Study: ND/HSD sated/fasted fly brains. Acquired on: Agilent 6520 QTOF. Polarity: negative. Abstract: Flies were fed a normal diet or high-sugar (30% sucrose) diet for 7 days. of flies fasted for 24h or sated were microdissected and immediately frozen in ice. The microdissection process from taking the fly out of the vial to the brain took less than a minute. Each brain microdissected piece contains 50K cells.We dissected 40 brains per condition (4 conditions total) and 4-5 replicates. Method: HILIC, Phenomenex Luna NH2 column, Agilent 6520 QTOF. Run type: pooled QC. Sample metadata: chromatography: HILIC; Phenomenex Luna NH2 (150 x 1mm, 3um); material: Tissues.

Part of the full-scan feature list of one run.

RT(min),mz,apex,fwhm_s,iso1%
18.93,173.103,1.2e3,12,-
18.93,414.872,9.7e2,11,-
18.95,337.899,1.2e3,31,-
18.95,397.866,9.2e2,24,-
18.95,257.926,7.4e2,29,-
19.00,503.962,9.3e2,4,-
19.01,351.013,2.1e3,9,-
19.01,366.987,9.5e2,9,-
19.01,164.013,8.8e2,8,-
19.01,189.063,8.6e2,6,-
19.03,255.233,1.6e3,27,-
19.03,305.082,9.4e2,7,-
19.05,261.075,1.4e3,11,-
19.05,275.093,9.4e2,10,-
19.06,112.040,2.1e3,8,-
19.06,132.032,1.9e3,8,-
19.06,365.987,8.1e2,8,-
19.06,170.045,8.1e2,6,-
19.06,144.066,7.9e2,10,-
19.06,427.007,7.6e2,5,-
19.06,526.060,7.4e2,5,-
19.06,175.162,7.2e2,8,-
19.08,58.030,9.1e2,8,-
19.08,283.263,8.8e2,13,-
19.10,71.015,2.3e3,8,-
19.10,293.999,7.6e2,5,-
19.11,272.881,2.1e3,5,-
19.11,112.938,1.2e3,6,-
19.11,173.102,9.2e2,7,-
19.11,300.050,8.5e2,4,-
19.11,129.054,8.1e2,6,-
19.11,141.016,7.4e2,42,-
19.11,285.100,6.6e2,17,-
19.15,177.049,9.8e2,13,-
19.16,503.969,8.3e2,5,-
19.21,806.996,2.2e3,13,-
19.21,74.038,1.8e3,8,-
19.21,73.043,1.3e3,5,-
19.21,240.020,7.0e2,10,-
19.21,152.061,6.6e2,8,-
19.23,147.046,2.2e3,6,-
19.23,248.990,1.9e3,6,-
19.23,300.064,6.9e2,5,-
19.25,116.943,1.7e3,11,-
19.25,313.014,1.0e3,6,-
19.25,236.008,8.8e2,8,-
19.25,210.931,8.0e2,8,-
19.26,314.981,1.3e3,6,-
19.28,173.972,1.8e3,11,-
19.30,525.078,2.2e3,8,-
19.30,498.982,1.7e3,6,-
19.30,176.911,1.7e3,5,-
19.30,318.994,1.2e3,8,-
19.30,437.066,8.8e2,6,-
19.30,112.052,8.8e2,8,-
19.30,193.995,8.1e2,7,-
19.30,173.110,7.9e2,12,-
19.30,576.963,6.9e2,4,-
19.30,247.052,6.8e2,9,-
19.30,143.121,6.8e2,8,-
19.31,364.980,1.9e3,9,-
19.31,135.041,1.6e3,8,-
19.31,350.876,1.5e3,13,-
19.33,428.990,9.7e2,7,-
19.33,338.906,9.4e2,7,-
19.35,396.868,1.4e3,7,28
19.35,312.903,1.2e3,7,-
19.35,294.898,1.0e3,8,-
19.35,178.896,8.4e2,8,-
19.35,114.939,8.3e2,9,-
19.35,337.910,7.6e2,13,-
19.35,422.986,7.1e2,8,-
19.36,166.030,9.3e2,9,-
19.38,384.998,1.2e3,8,-
19.38,408.879,6.8e2,6,-
19.40,348.909,2.0e3,6,-
19.40,157.127,1.3e3,7,-
19.40,356.889,6.6e2,15,-
19.41,254.916,2.2e3,8,-
19.41,234.921,1.8e3,6,-
19.41,983.995,7.3e2,64,-
19.41,390.860,7.1e2,7,-
19.43,330.894,2.0e3,10,-
19.43,258.925,1.8e3,8,-
19.43,134.921,1.7e3,6,-
19.43,173.961,1.6e3,6,-
19.43,329.031,1.2e3,23,-
19.43,628.057,1.0e3,8,-
19.43,350.898,9.0e2,8,-
19.43,308.884,7.6e2,5,-
19.45,176.931,1.9e3,8,-
19.45,314.877,1.4e3,9,-
19.45,233.928,1.1e3,5,-
19.45,207.020,7.2e2,12,-
19.46,216.912,2.1e3,8,-
19.46,290.872,1.5e3,12,-
19.46,253.916,1.2e3,8,-
19.46,195.862,8.4e2,6,-
19.46,332.888,7.3e2,9,-
19.48,116.930,2.2e3,13,-
19.48,196.906,1.9e3,16,-
19.48,157.122,1.3e3,29,-
19.48,523.051,8.7e2,10,-
19.48,426.079,8.0e2,12,-
19.50,175.941,9.0e2,8,-
19.51,259.023,2.0e3,9,-
19.51,335.901,1.1e3,16,-
19.51,302.535,7.4e2,12,-
19.51,238.877,7.1e2,6,-
19.51,427.075,6.6e2,13,-
19.53,176.898,1.8e3,9,-
19.53,195.907,1.8e3,15,-
19.53,426.882,1.4e3,11,-
19.53,312.890,1.3e3,8,-
19.53,294.890,1.2e3,17,-
19.53,408.873,1.1e3,11,-
19.55,173.957,2.3e3,9,-
19.55,389.049,2.2e3,6,-
19.55,116.961,1.6e3,8,-
19.55,396.860,1.5e3,8,-
19.56,258.922,2.0e3,13,-
19.56,198.956,1.5e3,8,-
19.56,365.933,8.7e2,4,-
19.56,197.039,8.4e2,7,-
19.56,177.044,7.1e2,14,-
19.58,287.953,2.1e3,6,-
19.58,444.905,1.4e3,6,-
19.58,116.964,1.4e3,21,-
19.58,293.891,1.3e3,15,-
19.58,192.909,1.1e3,18,-
19.58,115.003,8.4e2,10,-
19.58,138.942,8.1e2,9,-
19.58,337.896,8.1e2,16,-
19.58,147.029,7.3e2,12,-
19.58,127.077,6.8e2,10,-
19.60,155.947,1.4e3,18,-
19.60,156.946,1.4e3,6,-
19.60,255.232,1.3e3,30,-
19.60,270.935,1.3e3,17,-
19.60,474.844,8.9e2,8,-
19.61,396.865,1.7e3,6,-
19.61,340.931,1.5e3,6,-
19.61,306.077,1.4e3,24,-
19.61,370.871,1.4e3,18,-
19.61,145.015,1.4e3,12,-
19.61,474.841,1.3e3,11,-
19.61,210.919,1.2e3,7,-
19.61,270.881,8.2e2,18,-
19.61,418.909,7.4e2,5,-
19.63,137.028,1.5e3,12,-
19.63,191.021,1.4e3,16,-
19.63,132.937,1.2e3,21,-
19.63,587.028,1.0e3,7,-
19.63,88.989,1.0e3,7,-
19.63,397.865,8.5e2,9,-
19.65,208.935,9.8e2,7,-
19.66,173.960,1.9e3,5,-
19.66,176.895,1.3e3,8,-
19.66,372.860,1.0e3,6,-
19.66,305.048,8.6e2,13,-
19.66,171.140,7.2e2,10,-
19.66,141.016,6.9e2,17,-
19.66,208.069,6.6e2,13,-
19.68,240.871,2.3e3,7,-
19.68,784.148,2.3e3,7,33
19.68,275.090,1.5e3,6,-
19.68,238.872,1.5e3,7,-
19.68,387.834,1.4e3,5,-
19.68,237.871,1.4e3,7,-
19.68,664.115,1.2e3,6,-
19.68,273.882,1.1e3,19,-
19.68,968.004,1.1e3,21,-
19.68,386.831,9.6e2,7,-
19.68,239.874,9.4e2,5,-
19.68,162.894,8.7e2,9,-
19.68,143.107,7.8e2,20,-
19.68,150.938,6.8e2,25,-
19.68,657.965,6.8e2,5,-
19.70,439.052,2.3e3,6,-
19.70,406.022,2.0e3,6,-
19.70,445.985,1.7e3,5,-
19.70,294.883,1.7e3,6,-
19.70,504.004,1.7e3,9,30
19.70,134.048,1.6e3,7,-
19.70,338.888,1.2e3,5,-
19.70,426.028,1.2e3,7,-
19.70,242.872,1.0e3,7,-
19.70,1030.013,9.7e2,146,-
19.70,392.845,9.6e2,8,-
19.70,383.056,8.6e2,6,-
19.70,129.056,8.2e2,35,-
19.70,309.855,8.0e2,5,-
19.70,384.831,7.1e2,7,-
19.71,384.012,1.9e3,7,24
19.71,708.134,1.9e3,6,-
19.71,330.902,1.6e3,7,-
19.71,458.045,1.1e3,7,-
19.71,178.884,1.1e3,3,-
19.71,408.880,9.6e2,9,-
19.71,211.001,7.7e2,9,-
19.73,481.988,2.2e3,7,-
19.73,114.934,1.4e3,10,-
19.73,374.846,1.0e3,6,-
19.73,481.032,8.9e2,8,-
19.76,118.952,9.8e2,33,-
19.78,248.972,1.4e3,17,-
19.81,123.035,1.5e3,14,-
19.81,196.924,1.5e3,10,-
19.81,330.883,1.3e3,6,-
19.81,283.267,7.8e2,19,-
19.81,436.821,7.1e2,5,-
19.83,187.001,2.2e3,13,-
19.83,96.971,1.5e3,7,-
19.83,264.946,7.6e2,7,-
19.85,202.975,8.5e2,15,-
19.86,292.872,7.6e2,9,-
19.86,350.849,7.4e2,10,-
19.86,369.004,6.6e2,14,-
19.86,1086.019,6.6e2,13,-
19.88,300.950,1.1e3,15,-
19.88,276.893,9.0e2,17,-
19.88,285.101,6.7e2,21,-
19.91,372.839,9.2e2,4,-
19.91,158.927,7.0e2,19,-
19.93,414.845,1.0e3,25,-
19.95,256.899,1.0e3,13,-
19.96,356.858,1.7e3,17,-
19.98,412.877,1.1e3,11,-
20.00,454.829,1.1e3,13,-
20.01,78.960,2.3e3,46,-
20.01,428.854,1.1e3,22,-
20.03,365.163,8.3e2,14,-
20.03,470.814,7.0e2,15,-
20.03,350.847,7.0e2,6,-
20.03,155.946,6.6e2,16,-
20.05,496.793,8.8e2,9,-
20.05,274.885,6.9e2,7,-
20.06,256.900,1.2e3,8,-
20.06,276.896,8.8e2,16,-
20.10,306.074,8.2e2,14,-
20.11,291.030,1.5e3,31,-
20.11,214.936,1.2e3,40,-
20.11,470.825,7.8e2,7,-
20.11,412.866,6.6e2,7,-
20.16,356.849,2.2e3,15,-
20.16,175.947,1.9e3,30,-
20.16,436.811,1.8e3,9,-
20.16,452.821,1.3e3,13,-
20.16,572.756,1.1e3,16,-
20.16,376.844,1.0e3,17,-
20.16,253.924,6.7e2,23,-
20.18,316.874,1.2e3,12,-
20.18,416.860,1.1e3,12,-
20.18,454.816,9.6e2,7,-
20.18,468.845,9.4e2,23,-
20.18,214.894,8.8e2,25,-
20.18,574.749,6.7e2,15,-
20.20,392.857,2.2e3,14,-
20.20,394.844,1.7e3,23,-
20.20,255.232,1.1e3,10,-
20.20,412.821,7.8e2,10,-
20.20,375.841,7.3e2,8,-
20.20,956.982,7.1e2,7,-
20.21,291.032,1.6e3,17,-
20.21,450.834,1.5e3,24,-
20.21,432.823,1.4e3,14,-
20.21,512.789,1.4e3,12,38
20.23,338.888,1.5e3,13,-
20.23,512.792,1.5e3,16,-
20.23,486.854,1.2e3,14,-
20.23,494.782,1.2e3,14,-
20.23,306.076,9.0e2,13,-
20.23,398.856,7.3e2,11,-
20.23,174.044,6.8e2,10,-
20.23,129.056,6.8e2,21,-
20.25,156.939,2.1e3,38,-
20.25,408.877,1.7e3,13,-
20.25,354.853,1.1e3,16,-
20.25,476.827,9.1e2,15,41
20.25,315.882,8.7e2,16,-
20.25,391.866,8.5e2,9,-
20.25,373.855,8.1e2,13,-
20.25,340.975,7.4e2,13,-
20.25,410.869,7.0e2,13,-
20.25,171.103,6.6e2,50,-
20.26,256.895,1.5e3,13,-
20.26,305.045,8.2e2,17,-
20.26,230.915,7.7e2,19,-
20.26,430.824,7.3e2,11,-
20.26,285.101,7.2e2,18,-
20.26,273.877,6.9e2,7,-
20.26,171.137,6.8e2,9,-
20.28,157.121,1.2e3,58,-
20.28,118.951,6.7e2,21,-
20.31,292.087,6.6e2,11,-
20.33,210.915,9.0e2,15,-
20.35,236.022,8.5e2,9,-
20.35,283.264,7.2e2,59,-
20.36,350.852,1.6e3,18,-
20.38,284.978,1.0e3,9,-
20.40,202.976,1.3e3,9,-
20.40,129.054,8.2e2,9,-
20.40,150.935,7.4e2,6,-
20.41,186.999,1.7e3,11,-
20.41,214.935,1.0e3,6,-
20.41,388.025,6.6e2,4,-
20.43,256.897,8.8e2,17,-
20.43,604.068,8.5e2,7,-
20.43,141.016,7.6e2,37,-
20.45,329.029,8.0e2,17,-
20.45,78.044,7.7e2,13,-
20.46,396.858,9.0e2,6,-
20.46,296.878,8.0e2,14,-
20.46,248.972,6.7e2,11,-
20.48,264.946,1.2e3,11,-
20.48,117.929,9.8e2,8,-
20.48,208.071,6.7e2,21,-
20.50,428.838,1.3e3,14,-
20.50,354.855,1.1e3,14,-
20.50,374.852,8.2e2,10,-
20.51,306.074,1.6e3,19,-
20.51,255.233,1.1e3,20,-
20.51,159.894,7.6e2,17,-
20.51,410.821,6.7e2,6,-
20.53,649.100,1.8e3,10,32
20.53,116.962,1.4e3,20,-
20.53,192.910,1.3e3,8,-
20.55,258.919,1.3e3,22,-
20.55,305.574,1.2e3,4,-
20.55,235.916,8.6e2,9,-
20.55,137.027,7.9e2,7,-
20.55,310.986,7.3e2,10,-
20.56,181.014,1.8e3,9,-
20.56,984.000,8.4e2,111,-
20.58,450.834,8.6e2,45,-
20.58,335.902,7.4e2,10,-
20.61,313.892,9.1e2,19,-
20.63,314.891,1.1e3,10,-
20.63,293.888,9.2e2,9,-
20.63,235.913,7.3e2,9,-
20.65,196.916,1.3e3,8,-
20.65,335.898,8.2e2,9,-
20.66,176.981,6.9e2,9,-
20.68,171.139,7.5e2,12,-
20.68,414.876,6.8e2,11,-
20.70,248.974,1.9e3,19,-
20.70,270.883,1.3e3,30,-
20.71,176.045,8.6e2,34,-
20.75,412.826,7.9e2,19,-
20.75,346.054,7.7e2,18,-
20.78,384.033,1.9e3,9,-
20.78,440.029,1.8e3,10,-
20.78,236.907,7.4e2,9,-
20.78,391.869,6.7e2,16,-
20.80,254.914,8.0e2,10,-
20.81,350.853,1.6e3,44,-
20.83,442.020,7.2e2,35,-
20.83,197.042,6.9e2,12,-
20.85,255.232,1.1e3,7,-
20.85,59.015,8.0e2,32,-
20.85,291.033,6.9e2,7,-
20.86,338.892,1.5e3,52,-
20.86,398.859,9.4e2,33,-
20.88,274.890,1.2e3,8,-
20.88,416.961,8.3e2,64,-
20.88,173.079,6.8e2,9,-
20.90,412.823,8.2e2,12,-
20.90,285.101,7.1e2,16,-
20.91,116.964,1.9e3,149,-
20.91,176.047,1.1e3,16,-
20.91,335.902,9.1e2,15,-
20.91,430.836,7.8e2,4,-
20.95,212.909,6.7e2,7,-
20.96,291.082,6.7e2,5,-
20.98,475.841,7.8e2,33,-
20.98,329.031,6.8e2,24,-
21.00,186.974,7.5e2,11,-
21.00,285.047,6.8e2,12,-
21.00,311.905,6.6e2,19,-
21.01,257.926,7.7e2,33,-
21.01,171.102,7.5e2,21,-
21.01,259.920,7.0e2,31,-
21.01,196.916,6.7e2,14,-
21.05,395.868,7.5e2,23,-
21.05,371.867,7.0e2,10,-
21.06,270.932,7.8e2,10,-
21.06,181.018,7.7e2,12,-
21.06,208.071,7.6e2,16,-
21.09,314.896,8.2e2,8,-
21.11,157.123,1.2e3,18,-
21.11,137.025,8.6e2,14,-
21.13,114.926,8.3e2,50,-
21.13,133.011,7.8e2,12,-
21.13,186.987,6.6e2,8,-
21.14,214.922,7.8e2,10,-
21.14,254.914,7.3e2,23,-
21.14,177.042,6.7e2,8,-
21.16,157.087,1.4e3,91,-
21.16,398.858,8.7e2,15,-
21.16,313.893,8.2e2,19,-
